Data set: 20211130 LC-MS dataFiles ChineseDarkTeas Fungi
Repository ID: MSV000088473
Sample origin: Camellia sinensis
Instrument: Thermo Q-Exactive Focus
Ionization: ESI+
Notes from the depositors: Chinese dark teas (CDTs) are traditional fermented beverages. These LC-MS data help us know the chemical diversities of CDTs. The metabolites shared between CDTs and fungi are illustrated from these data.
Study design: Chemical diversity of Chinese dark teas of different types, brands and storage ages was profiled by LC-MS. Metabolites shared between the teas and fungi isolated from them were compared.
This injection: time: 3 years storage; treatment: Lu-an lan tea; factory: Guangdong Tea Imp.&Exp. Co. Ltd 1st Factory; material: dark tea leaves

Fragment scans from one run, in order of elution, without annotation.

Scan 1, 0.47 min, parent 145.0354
78.9972 8
97.0078 14
99.0035 7
100.1123 15
104.0086 5
122.0195 100

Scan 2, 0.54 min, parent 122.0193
56.9651 4
60.9869 5
71.9372 2
78.9972 10
79.0180 4
80.9928 5
97.0078 15
99.0035 6
122.0194 100

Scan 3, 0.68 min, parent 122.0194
60.9868 5
78.9972 11
80.9928 4
97.0078 26
99.0035 13
104.0085 4
122.0195 100

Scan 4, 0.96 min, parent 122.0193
60.9869 4
78.9972 10
80.9928 4
97.0078 24
99.0034 12
104.0087 4
122.0194 100

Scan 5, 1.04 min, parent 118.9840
68.9523 100
89.4655 8
98.4710 10
101.0252 4
107.4760 17
116.4813 11

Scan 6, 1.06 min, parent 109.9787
57.9634 4
68.9523 87
68.9824 37
77.9990 9
82.0138 28
86.9928 100
87.0042 53
100.0244 61
105.0034 97

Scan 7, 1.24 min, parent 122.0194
60.9869 3
78.9972 9
80.9927 3
97.0078 28
99.0035 14
104.0087 4
122.0195 100

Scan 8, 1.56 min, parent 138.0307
115.0148 32
122.0194 10
124.0153 100
136.0351 9

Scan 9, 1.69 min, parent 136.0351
78.9972 7
80.9927 4
97.0079 14
99.0035 23
104.0086 6
111.0234 4
113.0191 40
122.0195 100
136.0352 25

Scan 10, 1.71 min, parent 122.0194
60.9869 3
78.9972 10
79.0180 1
80.9928 3
97.0078 26
99.0035 12
104.0087 4
120.0238 1
122.0195 100

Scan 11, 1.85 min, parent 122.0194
60.9868 8
78.9972 13
80.9930 5
97.0078 17
99.0036 9
104.0086 6
122.0195 100

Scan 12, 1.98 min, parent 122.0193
60.9868 4
78.9972 10
80.9927 3
97.0078 25
99.0034 13
104.0085 4
122.0194 100

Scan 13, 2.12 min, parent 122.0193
60.9868 3
78.9972 9
80.9927 3
97.0078 25
99.0035 13
104.0087 5
122.0195 100

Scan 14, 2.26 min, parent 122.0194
60.9869 5
78.9972 10
80.9928 4
97.0078 29
99.0035 13
104.0086 4
122.0195 100

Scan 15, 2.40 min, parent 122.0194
60.9868 3
78.9972 10
80.9927 4
97.0078 25
99.0034 13
104.0086 5
122.0194 100

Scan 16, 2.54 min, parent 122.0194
60.9868 4
78.9972 9
80.9927 3
97.0078 27
99.0034 13
104.0086 4
122.0194 100

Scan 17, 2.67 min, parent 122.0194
60.9868 8
78.9972 14
79.0183 1
80.9929 4
97.0078 21
99.0035 11
104.0088 4
122.0195 100

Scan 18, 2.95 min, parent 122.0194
60.9869 4
78.9972 10
80.9927 4
97.0078 26
99.0035 13
104.0087 4
122.0195 100

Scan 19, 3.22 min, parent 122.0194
60.9868 4
78.9972 8
80.9928 4
97.0078 28
99.0035 13
104.0086 4
122.0195 100

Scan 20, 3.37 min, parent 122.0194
60.9868 4
78.9973 10
80.9928 4
97.0078 27
99.0035 13
104.0087 4
122.0195 100

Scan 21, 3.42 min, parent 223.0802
107.0659 4
127.0531 4
142.8309 5
158.9698 5
176.9809 69
181.9850 5
194.9911 10
199.9966 64
223.0804 100

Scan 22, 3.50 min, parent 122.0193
60.9868 4
78.9972 8
80.9928 4
97.0078 25
99.0034 12
104.0086 4
122.0195 100

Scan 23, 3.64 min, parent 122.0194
60.9868 4
78.9973 10
80.9927 3
97.0078 26
99.0035 12
104.0086 4
122.0195 100

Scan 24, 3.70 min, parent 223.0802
55.0727 4
86.8675 5
175.8429 5
176.9803 25
195.1118 5
199.9965 37
223.0806 100

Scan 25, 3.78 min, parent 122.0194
60.9869 4
78.9972 10
79.0179 1
80.9928 3
97.0078 27
99.0034 12
104.0087 4
122.0195 100

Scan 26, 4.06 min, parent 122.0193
60.9869 4
78.9972 9
80.9929 3
97.0078 28
99.0034 12
104.0086 5
122.0195 100

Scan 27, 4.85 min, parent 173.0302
80.9927 6
91.9851 4
99.0034 20
104.0089 20
105.0692 5
122.0195 57
132.0039 30
150.0144 100

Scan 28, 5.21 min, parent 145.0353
60.9869 5
78.9972 10
97.0078 10
99.0035 5
104.0086 6
122.0194 100

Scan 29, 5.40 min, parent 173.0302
80.9929 5
97.0080 8
99.0034 32
104.0085 5
122.0194 83
132.0038 23
150.0144 100

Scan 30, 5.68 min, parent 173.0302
80.9930 5
97.0080 6
99.0035 28
104.0088 6
122.0194 76
132.0038 21
150.0144 100

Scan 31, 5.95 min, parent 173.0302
80.9930 4
97.0076 7
99.0035 28
104.0088 5
122.0194 69
132.0037 22
150.0144 100

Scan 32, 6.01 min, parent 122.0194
56.9653 17
60.9869 4
70.0129 10
78.9971 14
79.0181 36
80.9929 3
88.0233 8
97.0080 14
99.0036 9
104.0089 3
122.0195 100

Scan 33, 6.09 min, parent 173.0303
80.9927 7
97.0078 6
99.0035 34
104.0085 7
122.0195 85
126.9985 5
132.0037 23
150.0144 100

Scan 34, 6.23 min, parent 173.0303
97.0079 7
99.0034 32
104.0087 5
122.0194 79
132.0037 22
150.0144 100

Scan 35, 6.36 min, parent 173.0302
80.9927 5
97.0078 7
99.0034 28
104.0086 6
122.0194 69
132.0038 22
150.0144 100

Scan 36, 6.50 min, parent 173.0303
80.9930 4
97.0078 9
99.0034 29
104.0086 6
122.0194 81
132.0038 22
150.0144 100

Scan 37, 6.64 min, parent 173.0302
80.9930 5
97.0078 6
99.0035 29
104.0085 6
122.0194 75
132.0037 20
150.0144 100

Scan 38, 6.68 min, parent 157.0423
56.9651 5
119.0688 40
120.0765 98
157.0424 100

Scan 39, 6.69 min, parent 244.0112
57.0396 5
120.0763 10
156.0383 16
157.0424 35
194.2093 5
202.0434 6
203.0481 23
244.0116 100

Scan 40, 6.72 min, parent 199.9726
118.0653 14
119.0731 28
154.0420 100
183.0207 4

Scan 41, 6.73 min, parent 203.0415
119.0679 11
120.0766 30
156.0390 14
157.0426 100

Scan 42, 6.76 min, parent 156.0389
91.0545 12
118.0654 42
119.0732 100
156.0391 98

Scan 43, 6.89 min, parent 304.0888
235.0682 6
253.0787 35
263.0638 6
271.0891 25
281.0736 100
299.0840 20

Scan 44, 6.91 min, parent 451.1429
122.0710 3
186.0619 4
200.0415 9
239.0511 3
257.0628 56
275.0732 28
451.1436 100

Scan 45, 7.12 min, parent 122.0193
56.9652 22
60.9869 3
70.0127 11
78.9972 7
79.0181 36
80.9930 4
88.0233 13
97.0078 34
99.0034 12
104.0088 3
122.0194 100

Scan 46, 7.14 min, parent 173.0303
80.9928 5
97.0078 5
99.0034 29
104.0087 5
122.0194 75
132.0036 22
150.0144 100

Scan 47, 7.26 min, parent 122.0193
56.9652 22
60.9869 4
61.0075 2
70.0128 4
78.9972 12
79.0181 27
80.9930 3
88.0232 10
91.0512 2
97.0079 20
99.0032 10
104.0089 3
122.0195 100

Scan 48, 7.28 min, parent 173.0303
80.9927 7
97.0077 5
99.0034 29
104.0086 6
122.0195 75
132.0038 21
150.0144 100

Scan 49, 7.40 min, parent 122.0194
51.9339 2
56.9651 15
60.9868 11
70.0127 11
78.9973 10
79.0180 33
80.9928 10
88.0232 12
97.0076 15
99.0035 5
122.0194 100

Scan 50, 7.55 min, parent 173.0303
80.9927 5
97.0077 7
99.0034 29
100.1122 4
104.0087 6
122.0195 73
132.0036 22
150.0144 100

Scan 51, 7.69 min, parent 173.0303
80.9927 5
97.0079 8
99.0034 31
104.0088 5
122.0195 78
132.0038 20
150.0144 100

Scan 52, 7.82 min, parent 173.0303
80.9926 6
97.0079 6
99.0035 31
104.0087 7
122.0194 84
132.0037 22
150.0144 100

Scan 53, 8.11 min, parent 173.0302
80.9926 5
97.0078 7
99.0034 29
104.0086 5
122.0194 72
126.9983 5
132.0038 21
150.0144 100

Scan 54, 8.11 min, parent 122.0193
56.9653 22
60.9868 10
70.0126 13
78.8705 3
78.9973 12
79.0181 38
80.9927 5
84.0779 3
88.0233 16
97.0079 21
99.0035 12
118.9299 3
122.0194 100

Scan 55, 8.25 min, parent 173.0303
80.9928 6
97.0075 7
99.0034 27
104.0088 7
122.0194 83
132.0037 23
150.0144 100

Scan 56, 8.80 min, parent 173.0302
80.9928 6
97.0078 4
99.0035 28
104.0087 6
122.0194 77
132.0037 24
150.0144 100

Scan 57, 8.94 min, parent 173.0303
80.9927 5
97.0078 7
99.0035 31
104.0090 6
122.0195 80
132.0038 22
150.0144 100

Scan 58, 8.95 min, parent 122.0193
56.9652 20
70.0128 10
78.9973 8
79.0180 36
80.9930 2
88.0234 14
97.0078 31
99.0035 15
104.0088 4
122.0195 100

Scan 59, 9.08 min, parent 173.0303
80.9928 6
97.0079 7
99.0034 34
104.0087 7
122.0194 77
132.0037 21
150.0144 100

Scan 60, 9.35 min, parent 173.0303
80.9927 5
97.0078 6
99.0034 30
104.0085 5
122.0195 71
132.0037 21
150.0144 100
